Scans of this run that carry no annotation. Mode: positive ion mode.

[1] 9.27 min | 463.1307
# m/z  intensity
223.0629  91
225.0409  81
226.0414  28
281.0530  30
283.0300  20
297.0845  34
299.0620  100
300.0637  27
301.0571  20
371.1012  25

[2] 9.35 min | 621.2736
# m/z  intensity
245.9423  14
261.9168  15
354.0697  13
463.2179  13
474.2128  16
503.2409  22
547.2359  16
549.2509  37
593.2770  24
621.2805  100

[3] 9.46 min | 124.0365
# m/z  intensity
123.0899  5
123.9626  20
124.0348  28
124.0852  100

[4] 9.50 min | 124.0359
# m/z  intensity
101.0235  11
113.0059  12
124.0381  100

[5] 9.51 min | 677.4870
# m/z  intensity
443.9242  4
481.9386  5
488.9572  5
558.2142  5
600.9651  4
660.3247  5
674.2484  6
675.2641  5
675.4373  6
677.4846  100

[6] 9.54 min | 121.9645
# m/z  intensity
116.9700  9
121.9651  100

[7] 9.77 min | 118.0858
# m/z  intensity
106.5185  15
107.5147  5
118.0840  100

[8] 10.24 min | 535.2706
# m/z  intensity
404.2053  6
405.2009  7
405.2594  4
419.2199  13
433.2305  6
447.2076  5
448.2201  4
507.2666  7
533.2489  4
535.2724  100

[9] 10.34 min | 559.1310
# m/z  intensity
147.0446  1
224.0613  2
225.0565  3
266.9960  1
300.0605  1
355.0816  1
358.0731  3
371.1118  2
373.1033  5
559.1309  100

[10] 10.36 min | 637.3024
# m/z  intensity
179.0752  15
277.2348  14
299.0802  14
405.2037  18
462.2252  14
503.2383  30
504.2469  14
559.2413  26
592.2529  17
637.3068  100

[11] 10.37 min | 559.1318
# m/z  intensity
223.0590  1
225.0559  2
287.0007  1
301.0593  2
357.0699  2
371.1056  1
372.1014  2
373.1004  5
374.1025  2
559.1304  100

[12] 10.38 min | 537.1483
# m/z  intensity
223.0592  50
224.0615  33
225.0404  50
227.0162  29
285.0052  29
286.0138  26
299.0623  34
355.0675  100
356.0639  22
371.1027  50

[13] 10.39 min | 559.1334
# m/z  intensity
225.0651  3
227.0303  2
266.9893  1
270.9799  1
299.0570  3
355.0718  2
357.0714  1
373.0850  3
373.1106  4
559.1330  100

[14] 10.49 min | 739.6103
# m/z  intensity
242.9316  7
309.0120  9
321.1254  7
337.9127  6
381.3030  100
382.3044  24
383.3052  13
516.1537  8
549.1679  7
565.8937  6

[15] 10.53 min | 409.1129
# m/z  intensity
132.9859  5
170.9707  6
225.0590  10
301.0602  6
323.9503  9
330.3120  8
365.1584  5
407.2034  7
409.1177  100

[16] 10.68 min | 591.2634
# m/z  intensity
398.1349  7
401.1803  7
430.2087  7
446.2318  7
463.2021  9
517.2325  8
518.2202  8
559.2159  9
564.2676  18
591.2580  100

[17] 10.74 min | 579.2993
# m/z  intensity
314.8693  5
417.1738  6
417.2141  6
433.2258  7
475.0027  7
487.2662  4
521.2813  5
533.2624  9
561.2906  17
579.2982  100

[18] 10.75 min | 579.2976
# m/z  intensity
319.1233  4
431.1970  4
433.2296  4
460.2251  6
463.2206  7
561.2923  14
562.2824  4
563.0806  6
565.0811  5
579.2971  100

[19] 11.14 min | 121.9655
# m/z  intensity
97.9474  4
121.9650  100

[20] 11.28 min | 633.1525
# m/z  intensity
269.0009  5
285.0121  5
287.0074  6
298.0924  4
299.0685  5
311.8403  4
373.0961  6
541.7331  4
583.9209  4
633.1555  100

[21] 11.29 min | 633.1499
# m/z  intensity
223.0675  2
224.0645  3
227.0420  2
285.0101  2
299.0598  2
355.0706  2
356.0711  3
371.1044  2
373.1019  5
633.1524  100

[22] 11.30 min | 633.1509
# m/z  intensity
224.0619  1
299.0641  2
355.0718  3
357.0761  2
372.0985  3
373.0988  4
374.0994  1
446.1182  1
447.1141  1
633.1525  100

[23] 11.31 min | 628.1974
# m/z  intensity
223.0640  62
225.0442  57
285.0111  38
297.0807  32
299.0635  55
355.0713  42
356.0698  34
371.1017  100
372.1042  46
373.1072  24

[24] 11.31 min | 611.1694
# m/z  intensity
285.0139  63
297.0814  21
299.0617  38
301.0551  20
355.0640  91
355.0979  35
356.0703  41
371.1035  100
373.1060  30
445.1314  23

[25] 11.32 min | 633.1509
# m/z  intensity
209.0219  2
223.0690  2
225.0674  2
281.0542  2
284.0293  2
285.0163  2
357.0645  2
373.0797  2
447.1248  3
633.1468  100

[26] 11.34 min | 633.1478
# m/z  intensity
225.0407  7
371.0928  9
392.1993  7
459.8209  6
468.9017  8
579.1794  6
586.1556  6
597.2579  6
608.4980  6
633.1525  100

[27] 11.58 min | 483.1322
# m/z  intensity
101.0604  8
299.0886  5
301.0618  15
311.1483  5
339.8655  5
373.1502  8
374.0785  8
397.9007  12
425.2713  8
483.1334  100

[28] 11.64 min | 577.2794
# m/z  intensity
406.2184  5
434.2462  4
461.1950  5
476.2171  8
488.2121  7
503.2453  24
504.2523  9
549.2846  33
550.2872  17
577.2805  100

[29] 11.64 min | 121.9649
# m/z  intensity
107.0247  7
121.9661  100

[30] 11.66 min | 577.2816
# m/z  intensity
421.2319  6
461.2000  9
476.2180  6
487.2489  6
488.2158  9
503.2429  21
504.2368  8
549.2838  54
550.2932  9
577.2792  100

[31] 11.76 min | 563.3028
# m/z  intensity
405.2017  11
419.2226  9
420.2260  15
433.2084  14
434.2446  12
435.2528  20
447.2199  10
448.2190  11
535.2631  18
563.3004  100

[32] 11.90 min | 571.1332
# m/z  intensity
116.9660  5
153.9808  5
173.0258  6
316.7693  7
355.1805  6
505.0522  5
510.9242  5
543.1078  6
547.0005  7
571.1285  100

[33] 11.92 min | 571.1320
# m/z  intensity
115.1101  10
164.8984  11
173.9884  9
217.0015  11
233.1230  11
274.9794  11
469.6977  11
487.0669  9
543.1028  9
571.1274  100

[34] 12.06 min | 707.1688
# m/z  intensity
169.0518  2
223.0608  3
225.0483  2
227.0402  2
356.0710  3
357.0697  4
358.0680  2
373.1049  2
448.1331  2
707.1676  100

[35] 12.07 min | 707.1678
# m/z  intensity
225.0470  1
225.0686  1
299.0648  3
355.0619  2
356.0654  2
371.0981  2
372.1001  2
373.0971  5
447.1212  1
707.1689  100

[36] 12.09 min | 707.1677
# m/z  intensity
223.0625  2
225.0427  2
297.0802  3
299.0583  2
301.0579  2
356.0714  2
371.1003  3
373.1006  4
374.0978  2
707.1677  100

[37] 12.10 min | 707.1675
# m/z  intensity
108.0861  3
225.0404  3
299.0600  4
370.7880  3
372.1208  4
430.0827  2
446.1277  3
640.9204  3
705.5032  3
707.1729  100

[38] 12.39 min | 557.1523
# m/z  intensity
111.0784  3
223.0709  5
224.0702  5
227.0408  3
240.0965  3
340.1599  3
373.1024  8
520.8361  3
539.3820  3
557.1531  100

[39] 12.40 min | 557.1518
# m/z  intensity
124.0411  2
223.0660  3
224.0726  5
224.1313  2
227.0424  3
301.0590  2
371.0959  5
372.1070  3
373.1076  9
557.1516  100

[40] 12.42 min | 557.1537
# m/z  intensity
211.0406  5
225.0627  9
354.9549  7
371.1107  7
372.0969  10
376.1237  6
385.1895  5
496.1035  5
508.7647  5
557.1511  100

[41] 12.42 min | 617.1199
# m/z  intensity
184.8873  7
224.0305  5
225.0435  7
226.0409  6
283.0495  7
315.1060  6
350.0827  5
355.9179  5
371.1416  7
617.1158  100

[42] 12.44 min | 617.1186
# m/z  intensity
229.0213  6
297.0808  9
299.0649  8
301.0581  10
355.0576  5
357.0594  9
368.1887  7
373.0977  8
602.3751  5
617.1208  100

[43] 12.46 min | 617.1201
# m/z  intensity
223.0622  10
225.0376  16
267.0028  8
299.0599  19
301.0632  14
309.2060  9
311.8827  8
357.0632  20
431.0528  8
617.1182  100

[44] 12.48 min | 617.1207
# m/z  intensity
117.0866  16
143.0909  13
209.0138  14
223.0628  36
282.8958  13
297.0867  13
299.0842  24
305.1101  19
357.0699  21
617.1115  100

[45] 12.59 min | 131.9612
# m/z  intensity
86.0954  9
108.9425  5
111.0210  8
111.1290  7
121.9648  100
131.9604  38

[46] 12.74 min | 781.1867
# m/z  intensity
224.0648  3
285.0084  3
287.0076  3
355.0636  4
356.0778  3
360.0270  3
371.1022  8
372.0948  6
373.0931  7
781.1907  100

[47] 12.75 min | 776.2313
# m/z  intensity
167.0545  37
223.0656  76
225.0442  42
285.0090  58
299.0637  89
300.0630  37
355.0730  40
359.0284  77
371.0971  100
445.1249  63

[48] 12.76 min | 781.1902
# m/z  intensity
223.0653  7
225.0436  5
285.0087  4
287.0028  6
299.0641  7
300.0613  7
355.0748  5
371.0985  7
447.1168  5
781.1933  100

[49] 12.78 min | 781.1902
# m/z  intensity
285.0192  3
297.0819  5
299.0640  3
357.0705  5
371.1024  9
372.1056  3
373.1024  5
431.0863  3
446.1209  6
781.1910  100

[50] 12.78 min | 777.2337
# m/z  intensity
223.0675  57
225.0414  87
285.0117  64
299.0596  100
300.0673  62
355.0675  97
356.0683  43
359.0373  38
371.0947  92
372.1069  41

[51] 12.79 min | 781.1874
# m/z  intensity
123.1152  6
226.0797  5
299.0711  5
372.0601  4
411.1600  5
460.6884  6
649.4003  7
754.8447  5
779.4888  14
781.1861  100

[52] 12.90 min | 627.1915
# m/z  intensity
111.0458  7
162.9098  8
225.0406  16
226.0396  14
227.0393  21
229.0490  7
291.1290  14
292.1311  9
300.0689  8
627.1992  100

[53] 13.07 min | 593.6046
# m/z  intensity
197.0725  6
215.1040  6
282.2772  6
309.3276  22
310.3097  100
311.3089  37
328.3456  6
339.1454  6
365.2049  7
593.5991  53

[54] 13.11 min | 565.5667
# m/z  intensity
281.3015  12
282.2781  95
283.2801  18
309.3284  30
310.3125  100
311.3144  15
327.3502  15
447.2421  7
563.3872  9
565.5707  67

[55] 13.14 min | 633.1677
# m/z  intensity
75.0320  7
168.0357  7
225.0368  7
288.1180  7
593.7210  7
611.5020  9
631.1738  100
631.4208  9
631.5878  14
633.1688  47

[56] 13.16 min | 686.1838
# m/z  intensity
223.0612  63
225.0414  30
283.0418  22
286.0104  25
299.0603  77
355.0676  100
356.0690  28
371.1034  43
373.1056  22
374.0959  28

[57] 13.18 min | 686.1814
# m/z  intensity
223.0654  55
225.0432  61
297.0861  37
299.0598  45
300.0588  20
355.0670  44
356.0694  19
371.1046  100
372.1102  21
686.1788  27

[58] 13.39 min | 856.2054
# m/z  intensity
223.0595  7
225.0383  10
299.0620  12
355.0682  10
371.0975  9
372.1075  13
373.0969  11
446.1190  11
447.1122  12
856.2054  100

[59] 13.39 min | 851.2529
# m/z  intensity
223.0651  39
225.0447  48
285.0108  41
299.0605  55
300.0629  24
355.0729  63
359.0314  34
371.1003  100
373.0997  27
445.1182  22

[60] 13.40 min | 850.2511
# m/z  intensity
225.0444  44
285.0059  78
299.0631  87
355.0669  100
356.0702  67
357.0678  44
359.0293  86
371.1032  70
373.0948  49
445.1184  68

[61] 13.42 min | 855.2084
# m/z  intensity
225.0390  10
299.0642  31
355.0691  15
360.0284  10
371.0997  29
372.1035  32
373.0963  13
446.1145  16
447.1199  14
855.2060  100

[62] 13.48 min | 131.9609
# m/z  intensity
77.0136  6
85.9865  7
86.0420  8
121.9394  5
121.9665  100
124.0709  5

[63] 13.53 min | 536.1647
# m/z  intensity
149.0439  29
167.0534  47
266.9935  20
281.0537  41
299.0594  100
299.2968  21
300.0628  36
344.9736  31
359.0240  19
520.1258  23

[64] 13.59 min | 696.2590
# m/z  intensity
207.0366  19
225.0442  100
226.0402  20
285.0102  24
291.1291  59
292.1266  29
355.0756  44
371.0977  42
445.1234  23
696.2595  36

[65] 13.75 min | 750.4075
# m/z  intensity
271.0774  8
449.1246  6
458.9678  6
473.1447  5
693.3539  10
695.3445  10
709.3774  100
710.3878  37
711.3805  32
713.3672  9

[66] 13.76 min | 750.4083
# m/z  intensity
317.0371  10
387.2130  7
655.3199  8
693.3492  20
694.3377  9
695.3401  9
709.3862  100
710.3871  57
711.3812  60
712.3769  14

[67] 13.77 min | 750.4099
# m/z  intensity
387.2071  3
471.1531  3
693.3538  11
709.3795  100
710.3845  35
711.3810  46
712.3834  11
713.3659  4

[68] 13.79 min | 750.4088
# m/z  intensity
219.0942  7
331.1455  9
653.3124  6
693.3496  20
694.3484  9
695.3515  9
709.3776  100
710.3806  35
711.3798  45
712.3818  23

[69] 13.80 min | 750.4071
# m/z  intensity
175.1068  5
331.1432  10
487.1857  7
693.3425  8
694.3411  6
695.3381  10
709.3792  100
710.3817  46
711.3791  45
712.3815  17

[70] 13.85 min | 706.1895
# m/z  intensity
168.0432  15
169.0558  12
225.0469  15
287.0088  14
356.0651  16
371.1112  12
372.1006  30
373.0992  18
375.0945  14
706.1897  100

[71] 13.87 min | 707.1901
# m/z  intensity
225.0585  9
267.9980  8
302.0705  9
337.9089  14
356.0705  11
393.2130  8
441.2361  10
705.1927  100
705.4949  9
707.1954  39

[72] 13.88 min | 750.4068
# m/z  intensity
173.1394  10
175.1091  10
387.2101  9
693.3460  10
695.3530  11
709.3796  100
710.3885  40
711.3796  35
712.3851  18
713.3826  11

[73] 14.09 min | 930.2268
# m/z  intensity
285.0120  11
286.9984  13
299.0663  19
300.0634  18
355.0690  18
356.0697  18
371.1026  13
372.0959  16
447.1224  12
930.2233  100

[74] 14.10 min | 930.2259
# m/z  intensity
225.0441  12
226.0413  10
299.0588  11
355.0598  10
359.0305  10
371.0988  15
372.1026  15
373.1014  10
445.1183  10
930.2263  100

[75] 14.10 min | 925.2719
# m/z  intensity
285.0072  29
299.0616  49
355.0671  74
359.0257  64
371.1032  100
373.0956  35
429.0878  31
445.1190  37
446.1166  29
922.0131  96

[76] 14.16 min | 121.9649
# m/z  intensity
121.0669  1
121.9648  100
122.0687  6
122.0994  1

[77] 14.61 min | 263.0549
# m/z  intensity
121.9661  45
144.9794  34
162.9908  8
181.0041  100
182.0007  12
182.9983  28
203.0213  6
204.0189  36
206.0201  10
222.0117  7

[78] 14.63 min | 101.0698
# m/z  intensity
79.9966  5
98.0053  16
101.0694  100

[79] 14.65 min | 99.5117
# m/z  intensity
78.9985  4
88.0041  42
88.0297  3
88.0564  4
89.0012  17
97.0095  100
98.0068  31

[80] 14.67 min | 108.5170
# m/z  intensity
75.9377  17
80.9315  30
85.0039  13
87.0045  12
88.0045  17
91.0004  13
94.9921  13
96.0094  10
98.0133  100
106.0175  27

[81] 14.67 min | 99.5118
# m/z  intensity
78.9993  10
88.0037  47
89.0021  18
97.0091  100
98.0064  32

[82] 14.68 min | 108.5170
# m/z  intensity
85.0459  15
86.0066  23
87.0031  100
90.9420  15
96.0099  68
97.0309  30
98.0115  80
98.9491  11
105.0155  11
107.0126  11

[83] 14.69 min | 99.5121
# m/z  intensity
74.9368  4
87.0042  7
88.0044  23
88.0246  3
89.0033  9
92.9427  3
96.0078  8
97.0080  100
98.0067  13

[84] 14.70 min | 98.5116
# m/z  intensity
77.9993  14
78.9972  5
87.0040  100
88.0023  28
90.9458  7
95.0202  4
96.0094  69
97.0092  47

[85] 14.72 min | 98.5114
# m/z  intensity
77.9981  11
87.0036  100
88.0043  19
90.9460  6
96.0085  77
97.0089  25

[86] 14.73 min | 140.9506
# m/z  intensity
88.9315  5
98.9753  14
108.9620  4
113.9589  9
116.9827  10
125.9607  4
128.0387  4
131.9743  12
134.9948  16
140.9507  100

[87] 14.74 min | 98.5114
# m/z  intensity
74.9396  4
77.9987  13
86.0044  5
87.0035  95
88.0039  5
88.0261  9
96.0087  100
97.0090  19

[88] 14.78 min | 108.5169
# m/z  intensity
77.0004  6
77.9983  9
86.0056  19
87.0029  100
96.0078  82
97.0015  8
97.0278  9
97.9927  10
98.0119  12
106.0313  10

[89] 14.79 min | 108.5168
# m/z  intensity
77.9961  8
86.0066  4
87.0036  100
88.0222  6
95.0110  12
96.0088  72
97.0267  8
98.0161  6
99.0083  4
106.0295  7

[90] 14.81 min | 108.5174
# m/z  intensity
78.0001  21
86.0068  16
87.0032  100
95.0113  8
96.0083  95
97.0249  14
99.0113  5
99.9497  7
105.0148  8
106.0318  38

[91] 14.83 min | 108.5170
# m/z  intensity
77.9979  10
85.0073  6
86.0047  13
87.0038  100
95.0112  7
96.0087  93
97.0282  28
98.0145  6
100.9366  6
105.0141  12

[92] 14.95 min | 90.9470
# m/z  intensity
75.9448  28
75.9940  25
78.9961  34
87.0013  72
88.0026  61
88.0219  100
90.9460  53

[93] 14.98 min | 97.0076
# m/z  intensity
77.9965  15
81.9384  4
85.0075  4
86.0052  10
87.0039  100
88.0057  6
89.9627  3
90.9482  8
97.0091  9

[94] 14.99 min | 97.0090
# m/z  intensity
74.9372  3
77.9984  16
85.0051  5
86.0052  7
87.0038  100
88.9996  4
89.9986  5
90.9492  18
95.0130  7
97.0111  16

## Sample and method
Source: Citrus medica
Acquired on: maXis 4G
Run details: material: leaf; strain: Citron; extract: ethanol
Study: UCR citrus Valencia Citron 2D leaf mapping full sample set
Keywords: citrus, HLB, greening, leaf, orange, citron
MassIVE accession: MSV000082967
